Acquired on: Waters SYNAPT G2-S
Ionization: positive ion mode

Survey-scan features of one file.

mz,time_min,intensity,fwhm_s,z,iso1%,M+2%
171.1495,0.63,2.0e4,25,-,-,-
104.1073,0.71,2.8e4,13,-,-,-
118.0866,0.77,1.3e6,17,1,5,-
365.1051,0.77,2.3e5,17,1,12,-
381.0787,0.77,1.8e5,12,-,-,-
140.0685,0.77,2.5e4,29,-,-,-
103.0392,0.77,8.7e3,12,-,-,-
144.1023,0.85,1.3e4,13,-,-,-
116.0706,0.85,4.0e3,25,-,-,-
137.0462,0.91,1.6e6,12,-,-,-
123.0558,0.91,7.2e5,12,-,-,-
119.0356,0.91,4.4e4,12,-,-,-
308.0908,0.91,4.3e4,20,-,-,-
110.0352,0.91,4.2e4,20,-,-,-
229.1552,0.91,3.5e4,25,-,-,-
158.1179,0.91,3.4e4,12,-,-,-
179.0489,0.91,1.9e4,15,-,-,-
249.1536,0.91,1.3e4,17,-,-,-
233.0589,0.91,6.2e3,15,-,-,-
134.0800,0.91,4.9e3,17,-,-,-
135.0304,0.91,4.0e3,12,-,-,-
145.0502,0.91,4.0e3,20,-,-,-
177.9926,1.05,6.9e3,12,-,-,-
112.9563,1.05,6.6e3,24,-,-,-
130.9669,1.05,5.4e3,20,-,-,-
233.9824,1.05,5.1e3,25,-,-,-
205.9875,1.05,5.0e3,20,-,-,-
128.9862,1.05,4.9e3,20,-,-,-
133.9665,1.05,4.5e3,12,-,-,-
110.9760,1.05,3.7e3,15,-,-,-
191.9726,1.05,2.7e3,17,-,-,-
115.9557,1.05,2.6e3,12,-,-,-
161.9613,1.05,2.5e3,12,-,-,-
215.9720,1.05,2.3e3,29,-,-,-
153.0412,1.11,1.2e5,20,1,6,1
136.0762,1.11,2.7e4,15,-,-,-
136.0146,1.11,2.5e4,20,-,-,-
119.0495,1.11,1.5e4,15,1,10,-
165.0550,1.11,1.3e4,15,1,11,-
147.0445,1.11,1.1e4,15,-,-,-
